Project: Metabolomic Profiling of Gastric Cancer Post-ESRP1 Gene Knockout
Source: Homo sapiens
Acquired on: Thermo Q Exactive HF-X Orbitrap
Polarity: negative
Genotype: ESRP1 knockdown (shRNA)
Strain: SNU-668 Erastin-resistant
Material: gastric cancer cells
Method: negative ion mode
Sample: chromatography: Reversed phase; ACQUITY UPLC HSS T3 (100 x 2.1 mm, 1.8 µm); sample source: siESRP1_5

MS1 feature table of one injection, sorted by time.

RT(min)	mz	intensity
0.83	154.8799	3.1e5
0.83	782.0594	3.1e5
0.83	191.0191	6.6e5
0.83	247.0447	6.0e5
0.83	720.0594	5.8e5
0.83	698.0774	5.2e5
0.83	270.8455	2.9e5
0.84	662.1008	1.8e6
0.84	89.0277	1.5e6
0.84	760.0775	5.4e5
0.84	290.9194	3.7e5
0.84	576.0296	3.4e5
0.85	305.0033	3.8e5
0.85	173.0924	7.7e5
0.85	292.0720	2.9e5
0.86	304.8960	5.3e5
0.86	328.9225	3.1e5
0.87	136.0274	1.3e6
0.87	247.9939	4.4e5
0.87	244.1301	4.3e5
0.88	192.9892	2.0e6
0.88	288.9222	1.5e6
0.88	250.9481	9.2e5
0.88	187.9904	4.8e5
0.88	92.0243	3.2e6
0.88	286.9250	1.3e6
0.88	312.9485	6.9e5
0.88	252.9454	5.4e5
0.88	233.0078	4.9e5
0.88	266.9222	4.8e5
0.88	268.9194	4.2e5
0.88	254.9900	3.8e5
0.88	164.0112	3.3e5
0.88	226.0119	3.1e5
0.88	201.9673	2.9e5
0.89	102.9557	2.7e6
0.89	130.0864	2.4e6
0.89	185.9933	1.8e6
0.89	203.0181	6.8e5
0.89	372.1044	4.4e5
0.89	260.9773	3.0e5
0.90	89.0269	7.5e5
0.90	194.9863	6.2e5
0.90	208.9633	5.1e5
0.90	302.8989	5.0e5
0.90	228.0639	1.5e6
0.90	446.0602	3.0e5
0.92	160.0607	4.9e5
0.93	80.9738	3.3e6
0.93	311.0495	3.3e5
0.94	122.0237	3.8e5
0.94	334.0973	3.8e5
0.95	132.0293	2.1e6
0.95	288.8165	3.9e5
0.96	363.0543	7.3e5
0.96	217.1189	4.6e5
0.96	272.8425	3.3e5
0.96	333.0937	2.8e6
0.96	115.0026	2.2e6
0.96	219.0131	3.8e5
0.96	196.9593	3.1e5
0.97	130.0500	3.1e6
0.97	377.0334	4.0e5
0.97	188.0558	3.9e5
0.97	172.9616	3.0e5
0.97	210.9814	6.7e5
0.97	248.0538	6.7e5
0.98	108.0193	1.6e6
0.98	270.9849	5.9e5
0.99	249.0028	7.6e5
0.99	130.0500	2.9e6
0.99	132.9453	2.7e6
0.99	152.0225	1.3e6
1.00	89.0261	7.7e5
1.00	188.9992	3.8e5
1.00	80.9738	3.5e6
1.00	73.0284	8.2e5
1.01	99.0077	5.1e5
1.01	283.0405	2.9e5
1.01	132.9453	3.4e6
1.01	114.9330	3.6e5
1.02	289.0676	3.0e6
1.02	110.0237	2.3e6
1.02	140.0343	4.4e5
1.02	130.0499	3.4e6
1.02	361.0886	5.5e5
1.02	236.9778	5.1e5
1.02	336.8872	3.0e5
1.03	341.0387	3.5e6
1.03	174.9772	1.1e6
1.03	200.0558	7.1e5
1.03	152.0342	5.0e5
1.04	80.9738	3.8e6
1.04	132.0292	2.4e6
1.04	90.0266	2.3e6
1.04	176.9743	3.7e5
1.04	314.9052	3.3e5
1.04	360.1411	3.0e5
1.04	306.0579	9.9e5
1.04	462.0029	3.5e5
1.05	302.0515	3.6e6
1.05	342.0437	3.2e6
1.05	240.0511	1.6e6
1.05	136.8907	1.6e6
1.05	358.0179	1.3e6
1.05	255.9962	5.6e5
1.05	440.0212	4.0e5
1.05	284.0410	3.6e5
1.05	145.0609	1.4e6
1.05	300.0252	8.4e5
1.05	135.8938	6.2e5
1.05	315.9990	4.4e5
1.05	216.0428	4.3e5
1.05	273.9892	3.1e5
1.05	196.0609	2.9e5
1.06	205.8392	4.4e5
1.06	238.0249	2.1e6
1.06	253.9991	1.2e6
1.06	321.0492	8.0e5
1.07	133.0132	2.1e6
1.07	80.9738	3.7e6
1.07	217.0825	4.7e5
1.07	231.0983	3.9e5
1.07	199.0718	3.4e5
1.07	295.9836	2.8e5
1.08	303.0832	2.4e6
1.08	311.9577	4.0e5
1.08	226.0068	3.9e5
1.08	245.1140	3.4e5
1.08	313.9547	3.0e5
1.08	285.0727	9.8e5
1.08	325.0651	5.6e5
1.08	204.0040	4.2e5
1.09	108.9009	3.2e6
1.09	200.9207	3.2e5
1.09	207.8362	4.2e5
1.09	190.8917	3.2e5
1.10	197.8073	2.0e6
1.10	195.8103	1.5e6
1.10	157.8621	5.9e5
1.10	153.8677	1.3e6
1.10	199.8044	1.0e6
1.10	155.8647	8.6e5
1.10	140.9171	7.6e5
1.10	158.8459	4.2e5
1.10	224.0097	4.2e5
1.10	188.0090	3.1e5
1.11	170.8325	5.4e5
1.11	290.9288	2.9e5
1.11	168.8355	3.1e5
1.11	231.1346	3.0e5
1.11	164.8353	1.7e6
1.13	108.9009	3.1e6
1.13	80.9738	3.1e6
1.13	89.0080	1.0e6
1.14	119.9460	8.3e5
1.16	80.9738	2.6e6
1.17	80.9737	2.2e6
1.17	148.0429	4.7e5
1.18	128.9586	1.3e6
1.19	234.0386	5.2e5
1.19	180.9303	5.1e5
1.19	108.9009	2.9e6
1.19	128.0343	1.6e6
1.19	333.0938	1.4e6
1.20	115.0198	3.4e5
1.20	198.0742	8.9e5
1.21	242.1007	8.8e5
1.21	131.0897	5.5e5
1.21	188.0453	5.3e5
1.21	157.0110	3.0e6
1.21	128.9586	1.5e6
1.22	108.9009	2.7e6
1.22	217.0116	2.8e5
1.22	174.0013	9.4e5
1.23	201.0375	3.6e6
1.23	148.9792	1.6e6
1.23	180.9724	3.0e5
1.24	104.9528	1.7e6
1.24	172.9850	4.0e5
1.24	120.9267	4.3e5
1.24	218.0665	2.8e5
1.26	118.9297	1.2e6
1.26	187.0413	1.4e6
1.26	89.0074	9.7e5
1.26	171.9462	9.6e5
1.27	104.0342	8.7e5
1.27	89.0201	4.3e5
1.27	99.9247	5.7e5
1.27	89.0277	3.5e5
1.27	186.0449	3.3e5
1.28	108.9009	2.6e6
1.28	164.9563	1.9e6
1.28	89.0262	3.4e5
1.28	89.0202	3.3e5
1.30	108.9009	2.8e6
1.30	132.9453	2.0e6
1.30	132.0293	1.5e6
1.30	131.0452	1.4e6
1.30	104.0342	8.0e5
1.30	243.9678	6.7e5
1.31	199.0718	3.1e5
1.32	89.0266	4.1e5
1.32	200.0558	3.8e5
1.32	89.0387	9.0e5
1.32	89.0199	3.0e5
1.34	103.0390	7.9e5
1.34	382.9902	7.4e5
1.34	161.0447	5.2e5
1.34	89.0398	4.7e5
1.35	237.0877	6.9e5
1.35	351.0342	6.9e5
1.35	316.1512	5.2e5
1.35	400.9611	4.5e5
1.35	288.1565	3.9e5
1.35	393.0192	3.8e5
1.35	444.9903	3.4e5
1.35	466.0139	3.3e5
1.35	636.1177	3.2e5
1.35	482.0088	3.1e5
1.35	371.0243	2.9e5
1.35	134.8937	3.5e6
1.35	187.1081	3.5e6
1.35	335.0606	3.1e6
1.35	211.0008	3.1e6
1.35	535.1531	2.4e6
1.35	387.0322	2.3e6
1.35	341.0056	2.3e6
1.35	557.1351	1.8e6
1.35	268.0703	1.8e6
1.35	359.1569	1.4e6
1.35	201.0874	1.4e6
1.35	364.1181	1.2e6
1.35	571.1299	1.2e6
1.35	263.0706	1.2e6
1.35	201.1238	1.1e6
1.35	259.1297	1.1e6
1.35	628.0703	9.5e5
1.35	384.0321	8.5e5
1.35	318.0608	8.4e5
1.35	651.0960	8.4e5
1.35	125.0346	8.1e5
1.35	615.0939	8.0e5
1.35	630.1301	7.9e5
1.35	274.1409	7.8e5
1.35	404.0139	7.7e5
1.35	302.1354	7.7e5
1.35	320.0511	7.4e5
1.35	403.0065	6.9e5
1.35	278.1142	6.7e5
1.35	373.1723	6.5e5
1.35	379.0866	6.2e5
1.35	573.1076	6.1e5
1.35	288.1201	6.1e5
1.35	331.1618	5.8e5
1.35	301.1513	5.8e5
1.35	330.0687	5.4e5
1.35	245.0598	5.3e5
1.35	633.1307	5.0e5
1.35	258.1459	5.0e5
1.35	631.0676	4.8e5
1.35	304.1509	4.8e5
1.35	92.0243	4.8e5
1.35	614.1355	4.7e5
1.35	319.1076	4.5e5
1.35	667.0909	4.3e5
1.35	317.0983	4.3e5
1.35	444.0324	4.1e5
1.35	593.1117	4.0e5
1.35	345.1773	4.0e5
1.35	315.1670	4.0e5
1.35	380.0608	3.9e5
1.35	388.1833	3.8e5
1.35	302.0658	3.7e5
1.35	655.1131	3.7e5
1.35	360.1407	3.7e5
1.35	263.0438	3.4e5
1.35	548.1018	3.4e5
1.35	223.0851	3.3e5
1.35	374.1563	3.2e5
1.35	391.9379	3.2e5
1.35	160.0429	3.2e5
1.35	420.0090	3.1e5
1.35	318.1301	3.0e5
1.35	362.9931	3.0e5
1.35	309.1088	3.0e5
1.35	360.9958	3.0e5
1.35	340.0424	2.9e5
1.35	408.9924	2.9e5
1.36	132.0293	1.6e6
1.36	136.8907	1.0e6
1.36	332.1459	8.9e5
1.36	142.0500	7.4e5
1.36	244.1298	6.2e5
1.36	398.9640	4.9e5
1.36	357.1049	4.5e5
1.36	408.1521	3.6e5
1.36	314.1718	3.0e5
1.37	460.9643	3.3e5
1.37	486.1151	3.0e5
1.37	135.8938	3.9e5
1.38	384.9871	4.8e5
1.38	80.9738	3.3e6
1.38	251.0783	7.3e5
1.38	607.0767	4.0e5
1.39	132.9453	2.0e6
1.39	195.8102	1.8e6
1.39	197.8073	2.3e6
1.39	462.0661	1.8e6
1.39	128.0343	1.5e6
1.39	155.8647	6.6e5
1.39	230.5293	3.1e5
1.40	153.8677	8.8e5
1.40	158.8459	3.6e5
1.41	484.0479	4.5e5
1.41	115.0390	3.5e5
1.41	257.0776	5.2e5
1.41	295.0516	4.8e5
1.42	130.0864	2.9e6
1.42	293.0545	1.3e6
1.42	132.8669	5.2e5
1.43	80.9738	2.8e6
1.43	209.8333	3.1e5
1.44	205.8392	8.9e5
1.44	131.0340	1.7e6
1.44	212.8864	5.0e5
1.44	251.1036	4.3e5
1.44	150.8858	4.3e5
1.45	152.8828	4.1e5
1.45	134.8641	3.2e5
1.45	628.0549	2.9e5
1.46	131.0340	1.8e6
1.46	207.8362	8.6e5
1.46	128.9586	1.4e6
1.46	89.0250	5.5e5
1.46	466.0511	2.9e5
1.48	201.0375	1.2e6
1.48	174.0013	4.9e5
1.49	89.0201	3.6e5
1.50	108.9009	2.3e6
1.50	89.0078	8.6e5
1.50	130.0864	2.5e6
1.50	187.0413	1.2e6
1.51	89.0385	9.0e5
1.51	89.0248	6.4e5
1.51	215.8680	3.9e5
1.51	217.8651	2.9e5
1.51	243.9678	6.6e5
1.51	111.0189	1.6e6
1.52	89.0395	8.1e5
1.54	90.0270	1.7e6
1.54	159.8592	4.1e5
1.54	255.8220	3.3e5
1.54	163.8393	3.3e5
1.55	80.9738	2.5e6
1.55	89.0077	9.7e5
1.55	104.9528	1.3e6
1.55	89.0201	4.3e5
1.56	213.8888	7.7e5
1.56	157.8621	7.2e5
1.56	186.0449	3.2e5
1.56	257.8189	3.1e5
1.56	148.9792	1.3e6
1.56	119.9460	5.5e5
1.57	162.9562	7.7e5
1.57	182.9465	3.2e5
1.58	215.8858	5.5e5
1.58	170.8325	4.3e5
1.59	168.8355	3.0e5
1.59	172.8295	2.8e5
1.59	80.9738	2.2e6
1.59	96.9858	4.1e5
1.59	158.9777	1.6e6
1.59	164.8353	1.4e6
1.60	341.0267	8.3e5
1.61	90.0266	2.1e6
1.61	130.0864	2.4e6
1.62	158.9777	1.6e6
1.62	295.0934	5.0e5
1.63	171.9462	9.8e5
1.63	284.0719	7.8e5
1.63	157.0110	2.2e6
1.63	132.9453	1.2e6
1.63	82.9708	9.6e5
1.63	99.9247	5.6e5
1.64	89.0201	4.3e5
1.65	89.0387	1.0e6
1.65	91.0009	4.1e5
1.65	80.9738	2.1e6
1.65	265.0229	2.8e5
1.66	237.0902	1.7e6
1.66	128.0343	1.7e6
1.66	152.0757	4.0e5
1.66	281.1165	3.3e5
1.67	283.0824	4.4e5
1.67	294.9756	3.4e5
1.67	273.0547	5.3e5
1.67	263.0257	3.2e5
1.68	227.0613	1.0e6
1.68	89.0246	6.2e5
